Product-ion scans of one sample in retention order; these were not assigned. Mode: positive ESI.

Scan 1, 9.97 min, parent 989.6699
(989.6760,999) / (987.6860,49) / (987.2012,71) / (986.6844,103) / (986.1849,53) / (966.6647,27) / (966.1451,25) / (965.6548,39) / (960.1636,44) / (959.6367,35) / (937.1354,24) / (838.8501,25) / (719.8583,24) / (498.9134,31) / (430.9134,25) / (243.9410,38) / (226.9502,160) / (158.9626,28)

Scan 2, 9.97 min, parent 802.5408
(802.5354,761) / (800.9148,70) / (800.5417,114) / (800.0342,111) / (785.5833,67) / (783.5345,117) / (770.5131,64) / (703.1508,61) / (634.8798,91) / (566.8837,66) / (498.9010,356) / (430.9097,292) / (362.9283,242) / (294.9397,94) / (265.9619,61) / (227.9423,66) / (226.9495,999) / (158.9630,293)

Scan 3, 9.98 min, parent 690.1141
(687.4596,331) / (687.1416,197) / (686.8083,207) / (686.4457,621) / (686.1425,180) / (684.0636,137) / (670.1415,137) / (668.4626,328) / (668.1170,504) / (667.7989,999) / (667.4568,896) / (667.1144,615) / (666.7665,227) / (666.6034,164) / (430.9165,170) / (362.9248,200) / (226.9509,474) / (158.9640,277)

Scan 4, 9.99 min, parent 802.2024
(802.2068,698) / (800.5349,153) / (799.5079,77) / (784.5379,93) / (783.8812,96) / (783.2014,65) / (773.7479,65) / (634.8804,65) / (527.3486,69) / (498.9095,301) / (430.9128,475) / (362.9285,315) / (353.9639,76) / (283.1711,77) / (226.9507,999) / (216.9204,72) / (200.1201,91) / (158.9639,229)

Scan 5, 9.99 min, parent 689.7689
(687.7892,140) / (687.4680,290) / (687.3695,150) / (686.7935,290) / (686.4488,302) / (686.1308,120) / (668.4592,216) / (668.1301,339) / (667.7903,999) / (667.4546,555) / (667.1060,437) / (666.7714,223) / (420.8855,162) / (352.9013,133) / (226.9464,145) / (216.9148,120) / (158.9624,236) / (90.9780,128)

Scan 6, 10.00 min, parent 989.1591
(989.1608,999) / (987.1860,58) / (986.6810,91) / (986.1785,41) / (967.1763,23) / (966.6599,52) / (966.1641,56) / (965.6600,35) / (959.6448,16) / (938.6332,11) / (925.0217,12) / (921.2418,18) / (719.8610,12) / (420.8832,11) / (362.9231,21) / (226.9522,73) / (158.9642,16) / (87.0449,16)

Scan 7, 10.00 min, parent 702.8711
(701.1273,66) / (699.9755,186) / (699.4474,196) / (699.2667,53) / (698.9475,168) / (657.4527,67) / (566.8920,83) / (498.9041,85) / (430.9145,471) / (397.2600,59) / (362.9259,249) / (294.9340,55) / (242.8883,53) / (226.9509,999) / (168.0410,57) / (158.9650,282) / (158.1089,53) / (90.9776,116)

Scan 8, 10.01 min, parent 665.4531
(663.8542,147) / (663.3487,139) / (663.2250,137) / (663.0829,124) / (662.7610,160) / (662.4495,214) / (545.3798,101) / (503.3140,129) / (498.9000,361) / (485.3088,134) / (430.9177,196) / (362.9207,509) / (331.2061,126) / (244.1618,111) / (226.9511,999) / (197.1051,121) / (158.9627,883) / (90.9778,269)

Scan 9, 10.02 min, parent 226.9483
(226.9488,42) / (161.0255,24) / (159.9719,24) / (158.9644,287) / (144.1035,31) / (91.9811,26) / (90.9766,999)

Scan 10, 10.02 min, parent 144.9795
(144.9809,301) / (131.9613,116) / (123.9621,24) / (121.9651,999)

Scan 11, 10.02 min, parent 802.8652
(802.8708,899) / (801.0303,86) / (800.8777,215) / (800.6518,65) / (800.5349,215) / (783.8611,135) / (783.5090,94) / (744.1472,169) / (566.8938,269) / (499.9096,84) / (498.8998,450) / (459.3017,63) / (430.9124,328) / (362.9239,131) / (330.9019,86) / (226.9509,999) / (216.9265,65) / (158.9634,325)

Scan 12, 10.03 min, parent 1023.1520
(1019.9625,101) / (1019.6861,110) / (1019.1929,185) / (1018.6886,124) / (990.6677,98) / (990.2200,112) / (990.1437,232) / (989.6661,435) / (989.1574,999) / (988.6571,793) / (820.9573,87) / (498.8480,117) / (381.1028,96) / (362.9185,129) / (294.9648,101) / (226.9502,943) / (158.9604,201) / (148.9330,89)

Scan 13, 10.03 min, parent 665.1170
(663.4548,129) / (663.3956,90) / (660.4634,72) / (652.0892,95) / (651.4421,70) / (642.0554,69) / (567.1445,77) / (430.9160,240) / (399.2383,145) / (362.9239,543) / (294.9311,70) / (226.9496,999) / (200.1188,69) / (158.9624,503) / (117.0906,88) / (90.9771,145)

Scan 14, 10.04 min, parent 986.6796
(986.6774,484) / (967.1467,218) / (966.6649,533) / (966.1515,999) / (965.6670,696) / (943.1620,145) / (937.6522,154) / (937.1453,142) / (634.8718,160) / (486.3135,115) / (371.2392,121) / (243.9577,106) / (229.1359,121) / (227.9563,200) / (226.9498,321) / (216.9152,127) / (158.9608,142) / (87.0448,200)

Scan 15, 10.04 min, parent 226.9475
(226.9506,31) / (158.9630,494) / (90.9761,999)

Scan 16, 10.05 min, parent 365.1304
(365.1325,999) / (363.2403,85) / (363.1689,16) / (362.2409,16) / (307.2754,18) / (284.8023,23) / (269.0815,14) / (231.0639,17) / (228.9541,14) / (227.9531,14) / (226.9491,339) / (214.9155,23) / (162.9968,36) / (160.9640,15) / (159.1583,18) / (158.9626,269) / (133.0669,20) / (90.9757,432)

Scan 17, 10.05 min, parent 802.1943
(802.2042,922) / (800.5400,187) / (800.4896,75) / (799.7114,102) / (799.5219,127) / (798.3732,115) / (795.3859,70) / (782.8455,75) / (782.0380,80) / (498.8950,302) / (430.9107,419) / (430.8692,75) / (362.9232,222) / (294.9428,133) / (265.9586,73) / (226.9500,999) / (158.9614,328) / (90.9764,78)

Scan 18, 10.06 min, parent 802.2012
(802.1947,795) / (800.5355,190) / (787.8632,73) / (787.7256,73) / (787.2170,66) / (784.2251,68) / (634.8673,77) / (498.8967,267) / (464.8957,77) / (430.9073,435) / (362.9198,126) / (294.9379,86) / (265.9660,110) / (260.9849,63) / (226.9488,999) / (200.9468,68) / (158.9621,204) / (90.9759,100)

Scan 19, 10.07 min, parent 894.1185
(894.1177,999) / (892.1204,89) / (891.6063,154) / (891.1728,110) / (890.9496,105) / (890.6062,207) / (890.2620,65) / (872.5908,83) / (841.5635,71) / (723.0155,63) / (555.0107,71) / (422.9615,60) / (352.9065,152) / (226.9510,486) / (216.9146,86) / (206.1225,62) / (184.8859,91) / (90.9757,63)

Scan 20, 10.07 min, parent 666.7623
(666.7706,999) / (665.0986,36) / (663.4474,59) / (662.9491,27) / (651.4314,70) / (648.0975,24) / (533.0513,19) / (498.9004,37) / (495.3298,28) / (430.9124,112) / (362.9232,168) / (311.2867,21) / (294.9379,19) / (226.9510,288) / (203.1271,20) / (158.9634,62) / (90.9765,20) / (81.0299,23)

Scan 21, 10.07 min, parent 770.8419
(769.2657,42) / (768.4666,46) / (768.2854,43) / (767.7874,33) / (752.2410,40) / (738.4957,32) / (634.8717,37) / (567.8928,59) / (566.8856,122) / (499.9053,45) / (498.8960,150) / (469.9270,47) / (430.9102,235) / (365.1342,33) / (362.9249,223) / (294.9382,52) / (226.9498,999) / (158.9630,299)

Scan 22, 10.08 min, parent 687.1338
(685.4302,999) / (684.7076,176) / (684.4603,305) / (684.4112,88) / (683.4420,117) / (668.1148,147) / (667.7886,391) / (667.4517,120) / (667.1091,564) / (666.7778,234) / (379.9277,110) / (286.8513,98) / (243.9380,151) / (226.9464,318) / (216.9304,103) / (200.1220,85) / (158.9677,210) / (90.9778,103)

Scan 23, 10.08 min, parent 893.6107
(893.6221,999) / (891.9720,78) / (891.8734,72) / (890.9418,223) / (890.6140,159) / (875.5934,78) / (837.7105,82) / (825.0372,76) / (766.6431,76) / (430.9121,86) / (392.8611,76) / (362.9193,82) / (352.9035,96) / (227.9533,100) / (226.9509,711) / (216.9172,108) / (158.9617,133) / (90.9758,74)

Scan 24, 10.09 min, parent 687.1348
(687.1390,999) / (685.4315,856) / (684.6953,98) / (684.4849,82) / (683.4286,123) / (683.2551,77) / (682.1805,67) / (668.4550,155) / (667.7800,146) / (667.1163,109) / (666.7577,135) / (662.6752,66) / (652.1127,67) / (585.6552,61) / (267.8437,66) / (243.1523,67) / (226.9486,325) / (158.9643,61)

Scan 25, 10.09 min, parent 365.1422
(363.2469,187) / (363.1623,51) / (243.0974,61) / (230.9835,58) / (227.9556,148) / (226.9505,999) / (226.8098,59) / (213.0131,44) / (192.9016,41) / (184.8741,44) / (161.0143,65) / (158.9636,877) / (155.8830,37) / (108.9832,39) / (98.0127,37) / (92.9834,43) / (91.9794,78) / (90.9763,824)

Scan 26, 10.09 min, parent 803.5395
(803.5456,283) / (801.9608,66) / (800.9099,77) / (800.5587,93) / (791.1412,59) / (784.2047,58) / (634.8786,58) / (566.8900,128) / (498.9002,230) / (430.9144,464) / (420.8789,59) / (362.9212,315) / (336.9290,85) / (294.9410,151) / (226.9476,999) / (200.9535,57) / (158.9614,175) / (90.9762,205)

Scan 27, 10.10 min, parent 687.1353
(687.1290,999) / (685.4286,691) / (685.3500,92) / (685.2541,92) / (684.3843,86) / (683.9462,152) / (683.4521,82) / (683.3904,84) / (668.1252,96) / (667.7892,136) / (667.4391,108) / (667.0811,78) / (638.9561,78) / (343.8972,76) / (298.9706,94) / (243.9379,80) / (226.9503,238) / (158.9618,210)

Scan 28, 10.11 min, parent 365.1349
(365.1358,999) / (363.2474,15) / (363.1905,15) / (363.1531,12) / (306.1478,12) / (298.9657,18) / (297.0720,13) / (296.8789,12) / (228.9530,17) / (227.9564,28) / (226.9487,243) / (226.2705,12) / (162.9989,11) / (161.1334,16) / (159.9616,20) / (158.9637,279) / (108.9905,12) / (90.9752,226)

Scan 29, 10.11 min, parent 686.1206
(686.1207,999) / (684.4600,217) / (684.0647,99) / (684.0024,143) / (683.4376,124) / (673.6917,115) / (667.7862,133) / (667.4553,388) / (667.1037,192) / (666.1888,112) / (637.8621,99) / (544.5125,102) / (480.8716,99) / (387.2322,102) / (325.0625,102) / (226.9521,512) / (174.9483,99) / (90.9758,217)

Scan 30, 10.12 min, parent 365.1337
(365.1346,999) / (363.2466,20) / (363.1873,21) / (362.2388,13) / (333.1484,13) / (299.1226,15) / (252.8762,14) / (243.1033,19) / (228.9602,35) / (227.9527,14) / (227.0806,13) / (226.9505,354) / (192.1995,20) / (186.9919,15) / (184.1019,20) / (159.9683,42) / (158.9623,248) / (90.9765,280)

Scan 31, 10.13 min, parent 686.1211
(686.1262,999) / (684.4649,143) / (684.3526,92) / (683.9396,154) / (683.4361,95) / (667.4512,125) / (667.1124,95) / (648.4234,92) / (644.4437,88) / (632.3187,119) / (405.2285,128) / (343.2192,132) / (226.9476,304) / (216.9182,178) / (176.1351,86) / (158.9627,165) / (157.1157,84) / (81.0278,103)

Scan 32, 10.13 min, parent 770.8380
(768.0360,64) / (767.7927,99) / (767.4360,66) / (753.8075,49) / (750.5192,61) / (702.8658,46) / (566.9014,90) / (551.6998,51) / (498.9044,204) / (430.9091,160) / (362.9204,193) / (243.9447,88) / (227.9554,98) / (226.9504,999) / (217.0432,44) / (158.9637,292) / (111.0662,43) / (106.9529,55)

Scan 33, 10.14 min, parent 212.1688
(196.1338,30) / (153.0906,47) / (143.9444,52) / (131.0881,79) / (130.1205,70) / (130.0866,999) / (130.0548,45) / (91.9726,35) / (84.0819,56)

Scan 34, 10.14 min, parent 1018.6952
(1018.6992,999) / (1016.2272,113) / (1016.1760,70) / (1016.0424,80) / (1015.7085,83) / (1015.2168,102) / (1012.6687,86) / (990.1644,69) / (988.6558,175) / (719.8522,76) / (497.0413,73) / (488.2536,70) / (430.9130,145) / (294.9413,75) / (233.1207,76) / (226.9495,422) / (218.9231,64) / (158.9648,170)

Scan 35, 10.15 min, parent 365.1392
(365.1347,999) / (363.2946,6) / (363.2477,11) / (252.8785,6) / (248.0737,7) / (230.9844,9) / (227.9576,21) / (226.9500,276) / (226.9023,13) / (162.9924,8) / (158.9627,167) / (158.9160,7) / (91.9737,7) / (90.9761,155)

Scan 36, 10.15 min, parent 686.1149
(686.1230,999) / (684.4748,278) / (682.7742,52) / (676.7379,52) / (674.3276,53) / (666.7236,60) / (665.8425,53) / (596.8786,56) / (447.9124,56) / (430.9070,65) / (362.9201,63) / (331.2120,50) / (329.1814,69) / (286.8317,52) / (243.9389,56) / (226.9517,384) / (186.1297,65) / (87.0430,89)

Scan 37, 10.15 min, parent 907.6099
(907.6173,457) / (905.6263,64) / (905.1318,64) / (903.6528,56) / (903.5889,64) / (885.1061,51) / (884.6094,64) / (865.5886,47) / (702.8591,204) / (634.8711,100) / (566.8896,55) / (498.8936,81) / (430.9113,211) / (362.9245,154) / (243.9401,75) / (226.9490,999) / (158.9636,183) / (81.0340,44)

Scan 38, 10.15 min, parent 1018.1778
(1018.1821,999) / (1016.1483,61) / (1015.7114,68) / (1015.1962,72) / (995.7204,77) / (989.6786,90) / (803.5230,55) / (780.5705,62) / (682.8192,54) / (498.8857,141) / (430.7178,67) / (351.2138,57) / (337.1051,55) / (320.8613,57) / (298.9673,67) / (243.9394,70) / (226.9529,526) / (158.9648,72)

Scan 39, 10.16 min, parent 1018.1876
(1018.1844,999) / (1016.0829,67) / (1015.7073,49) / (1015.2237,46) / (995.1866,104) / (994.6850,48) / (992.1867,39) / (989.2063,57) / (855.8379,52) / (430.9111,42) / (409.8584,40) / (362.9247,155) / (294.9302,49) / (233.1813,38) / (226.9501,330) / (226.9242,67) / (200.9492,56) / (91.8748,45)

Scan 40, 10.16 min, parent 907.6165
(907.6157,999) / (884.6232,114) / (874.5946,82) / (873.0760,119) / (863.5864,87) / (856.0930,107) / (838.8264,82) / (770.8407,117) / (702.8631,107) / (634.8681,175) / (566.8879,200) / (498.8960,154) / (430.9114,286) / (362.9294,279) / (294.9435,132) / (227.9548,168) / (226.9519,764) / (158.9650,171)

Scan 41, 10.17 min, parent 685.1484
(683.5948,398) / (683.4217,317) / (677.2026,270) / (671.1251,223) / (638.8225,250) / (598.9040,243) / (415.2849,324) / (389.2465,223) / (306.2066,250) / (273.6988,236) / (234.9841,250) / (226.9475,999) / (226.0072,230) / (158.9649,263) / (117.0898,290) / (90.9756,777) / (87.0436,311)

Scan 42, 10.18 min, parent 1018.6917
(1018.6959,999) / (1016.7254,42) / (1016.2130,85) / (1015.7055,82) / (1015.2123,42) / (995.6894,87) / (995.1764,68) / (994.6870,83) / (989.6694,50) / (989.1686,56) / (984.9257,51) / (566.8947,74) / (430.9119,65) / (329.2380,40) / (294.9370,43) / (226.9519,245) / (164.9215,42) / (158.9639,97)

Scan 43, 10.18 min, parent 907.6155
(907.6141,676) / (905.6458,81) / (905.5850,60) / (885.1097,81) / (872.5741,136) / (770.8761,109) / (702.8734,221) / (687.1389,58) / (635.8678,56) / (634.8683,99) / (566.9006,121) / (498.9015,105) / (430.9124,150) / (362.9319,280) / (327.2141,65) / (294.9456,70) / (226.9507,999) / (158.9633,309)

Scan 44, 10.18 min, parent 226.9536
(158.9643,482) / (90.9762,999)

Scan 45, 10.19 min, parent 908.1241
(908.1216,999) / (884.5982,90) / (872.5714,82) / (864.5544,61) / (770.8424,89) / (702.8672,175) / (634.8696,184) / (566.8927,118) / (498.9057,156) / (430.9167,171) / (362.9267,283) / (362.8874,74) / (298.9736,120) / (294.9395,66) / (227.9537,72) / (226.9507,971) / (161.0213,65) / (158.9659,231)

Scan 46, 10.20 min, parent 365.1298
(365.1353,999) / (363.2474,59) / (363.2093,16) / (363.1514,12) / (347.1883,11) / (338.0489,13) / (297.0667,9) / (250.0077,14) / (233.1124,11) / (230.9880,23) / (229.0652,16) / (228.9500,16) / (227.9574,19) / (226.9503,289) / (197.9823,14) / (162.9998,15) / (158.9622,316) / (90.9771,223)

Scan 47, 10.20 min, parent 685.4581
(683.4474,999) / (670.7923,338) / (643.4301,346) / (617.4112,419) / (603.4141,467) / (589.8969,330) / (447.9253,387) / (379.9136,411) / (362.9222,330) / (298.2110,403) / (226.9495,628) / (216.9229,846) / (158.9657,902) / (87.0432,620)

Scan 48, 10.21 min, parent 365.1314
(365.1360,999) / (363.2407,23) / (363.2206,21) / (363.1798,17) / (362.2560,17) / (336.2437,17) / (335.8222,23) / (332.9915,18) / (243.0942,14) / (226.9511,375) / (221.1132,16) / (163.0745,13) / (163.0000,23) / (158.9630,215) / (145.0273,17) / (129.9843,14) / (91.9792,16) / (90.9769,354)

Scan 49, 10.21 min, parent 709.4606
(707.4883,173) / (707.4456,221) / (706.4734,120) / (706.1451,307) / (705.4516,135) / (687.8041,276) / (687.4625,295) / (687.1401,797) / (686.8030,999) / (686.4552,514) / (686.1295,468) / (686.0750,159) / (472.9274,125) / (365.1379,480) / (337.0958,132) / (226.9520,572) / (200.9545,192) / (158.9595,204)

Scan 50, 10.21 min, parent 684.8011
(683.2762,443) / (681.7672,495) / (681.2026,434) / (671.4514,617) / (671.1087,547) / (670.9388,348) / (656.4564,469) / (383.0343,426) / (362.9181,408) / (295.8613,339) / (243.9375,530) / (226.9520,999) / (117.0879,426) / (107.9669,382) / (87.0442,530)

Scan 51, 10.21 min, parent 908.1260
(908.1228,953) / (905.6352,110) / (905.1790,89) / (885.1257,191) / (873.5740,86) / (770.8435,112) / (702.8701,234) / (634.8782,126) / (566.8989,140) / (498.9006,215) / (430.9148,441) / (363.9246,108) / (362.9225,236) / (294.9419,155) / (226.9533,999) / (200.9520,84) / (158.9628,231) / (90.9765,120)

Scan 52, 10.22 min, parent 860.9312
(860.9283,999) / (858.5846,99) / (857.6028,77) / (845.2277,82) / (842.2480,142) / (838.8479,84) / (831.9301,84) / (825.6958,99) / (819.5627,138) / (776.2687,84) / (430.9116,97) / (362.9261,86) / (320.8636,80) / (226.9527,282) / (161.0157,77) / (158.9624,226) / (133.9130,95) / (115.0774,77)

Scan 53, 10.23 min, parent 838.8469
(836.6185,76) / (836.5872,88) / (836.0709,80) / (835.5616,71) / (821.9013,107) / (820.5425,72) / (782.9961,63) / (702.8478,165) / (634.8701,58) / (566.8931,331) / (498.9158,61) / (458.0842,58) / (430.9153,365) / (362.9277,280) / (294.9362,135) / (226.9524,999) / (158.9657,242) / (90.9770,60)

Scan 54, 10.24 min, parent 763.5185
(763.5114,113) / (760.8768,22) / (759.8098,25) / (749.0163,30) / (742.7013,24) / (729.0233,34) / (728.4938,30) / (727.9794,29) / (624.8420,34) / (488.8720,31) / (430.9089,23) / (233.0685,26) / (226.9497,139) / (216.9228,36) / (158.9657,29) / (102.0756,24) / (101.0712,999) / (90.9752,30)

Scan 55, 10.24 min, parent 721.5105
(721.5011,324) / (719.5002,61) / (718.3147,34) / (686.4440,161) / (685.4387,999) / (681.1267,34) / (666.7645,38) / (664.4708,35) / (608.3901,40) / (447.9041,111) / (430.9159,38) / (362.9290,95) / (336.9326,45) / (312.9954,42) / (243.9433,66) / (226.9519,244) / (215.1501,41) / (158.9643,142)

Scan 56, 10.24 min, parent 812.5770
(809.5443,21) / (336.9312,22) / (226.9496,48) / (151.1291,99) / (150.1279,999) / (135.1068,28)

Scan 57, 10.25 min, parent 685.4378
(685.4370,999) / (226.9591,9)

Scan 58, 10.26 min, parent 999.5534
(999.5472,28) / (687.4454,28) / (686.4377,67) / (685.4383,209) / (362.9270,21) / (339.1103,26) / (338.1072,233) / (337.1049,999) / (337.0267,28) / (226.9508,76)

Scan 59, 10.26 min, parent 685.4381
(685.4377,999) / (685.2450,5)

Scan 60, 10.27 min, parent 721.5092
(721.5081,111) / (686.4386,104) / (685.4371,999) / (663.4526,45) / (607.3929,41) / (551.3305,22) / (495.2699,37) / (226.9524,50)

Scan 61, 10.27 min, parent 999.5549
(686.4404,70) / (685.4374,145) / (339.1113,35) / (338.1079,163) / (337.1047,999) / (226.9519,32)

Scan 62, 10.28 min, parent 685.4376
(685.4380,999)

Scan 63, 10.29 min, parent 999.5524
(686.4425,88) / (685.4363,185) / (338.1076,191) / (337.1050,999) / (226.9506,55)

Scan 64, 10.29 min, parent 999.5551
(999.5546,25) / (686.4467,61) / (685.4350,140) / (339.1064,23) / (338.1094,214) / (337.1048,999) / (226.9542,36)

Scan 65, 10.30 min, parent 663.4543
(663.4619,785) / (660.4641,123) / (607.3928,199) / (552.3265,95) / (551.3310,494) / (496.2845,119) / (495.2690,472) / (440.2056,154) / (439.2050,254) / (430.9272,173) / (383.1359,230) / (362.9260,579) / (327.0787,387) / (311.2933,114) / (252.8766,126) / (226.9516,999) / (184.8889,233) / (158.9645,190)

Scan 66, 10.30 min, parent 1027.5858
(1025.6791,62) / (989.6840,27) / (979.6562,43) / (686.4356,31) / (685.4363,76) / (566.8889,27) / (430.9143,36) / (367.1466,46) / (366.1404,130) / (365.1356,999) / (362.9292,52) / (362.2389,34) / (317.9342,30) / (226.9498,124) / (216.9221,38) / (158.9639,44) / (90.9761,36)

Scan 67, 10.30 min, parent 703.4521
(701.3966,74) / (700.2386,37) / (686.1172,51) / (669.4341,46) / (566.8990,51) / (502.8977,35) / (499.9118,36) / (498.8921,100) / (495.2684,40) / (432.9372,37) / (431.9182,51) / (430.9160,530) / (365.1353,51) / (362.9262,321) / (243.9409,72) / (226.9508,999) / (158.9659,194) / (90.9760,38)

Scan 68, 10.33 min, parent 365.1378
(365.1351,999) / (363.2433,37) / (308.7243,22) / (303.1281,13) / (295.9379,18) / (261.1081,16) / (251.0630,13) / (243.1021,21) / (231.0856,12) / (230.1230,14) / (226.9517,306) / (226.9029,11) / (180.1717,15) / (162.9944,11) / (161.0206,28) / (158.9641,290) / (137.0578,12) / (90.9756,269)

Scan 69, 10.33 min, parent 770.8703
(768.0357,103) / (767.5246,148) / (744.5010,75) / (634.8750,107) / (566.8893,153) / (498.8980,192) / (431.9261,84) / (430.9141,259) / (364.9294,79) / (362.9319,269) / (320.8593,87) / (294.9561,120) / (294.9320,118) / (227.9551,136) / (226.9520,999) / (200.9551,102) / (158.9633,440) / (90.9799,85)

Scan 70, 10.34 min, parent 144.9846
(144.9818,267) / (131.9612,107) / (123.9647,36) / (122.9690,22) / (121.9659,999)

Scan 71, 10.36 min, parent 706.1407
(706.1451,712) / (704.4635,78) / (687.1296,105) / (686.8052,363) / (566.8878,203) / (498.9059,117) / (498.8650,66) / (430.9135,398) / (365.1347,196) / (363.9346,70) / (362.9224,227) / (337.1006,77) / (298.9745,64) / (294.9326,127) / (226.9510,999) / (200.9521,93) / (158.9635,462) / (90.9748,102)

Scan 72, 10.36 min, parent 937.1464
(937.1434,513) / (934.6445,106) / (934.0778,94) / (901.6005,106) / (634.8814,235) / (566.8959,136) / (566.8246,124) / (498.9031,108) / (456.8357,117) / (430.9132,410) / (362.9245,269) / (337.1104,113) / (322.9805,94) / (294.9365,140) / (242.9268,106) / (228.9574,106) / (226.9506,999) / (158.9642,403)

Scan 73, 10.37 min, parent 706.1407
(706.1448,851) / (704.4734,174) / (687.4846,85) / (686.8017,105) / (669.4373,53) / (566.8886,97) / (502.9409,54) / (498.9045,168) / (430.9154,495) / (365.1404,148) / (362.9254,271) / (298.9720,66) / (294.9370,78) / (265.9690,61) / (227.9575,74) / (226.9523,999) / (158.9644,263) / (90.9760,107)

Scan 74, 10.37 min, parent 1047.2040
(1047.2054,999) / (1044.7157,77) / (1044.2253,90) / (1023.7036,74) / (906.8347,112) / (771.8466,75) / (770.8578,122) / (702.8646,82) / (685.4775,80) / (635.8774,67) / (566.8792,82) / (430.9132,286) / (362.9259,267) / (336.9238,89) / (226.9509,673) / (197.1280,90) / (162.9973,70) / (158.9634,175)

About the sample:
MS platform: maXis
Study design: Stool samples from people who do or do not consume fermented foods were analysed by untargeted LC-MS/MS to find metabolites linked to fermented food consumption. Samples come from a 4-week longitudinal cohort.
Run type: blank
Dataset: Danone fermentation study
Repository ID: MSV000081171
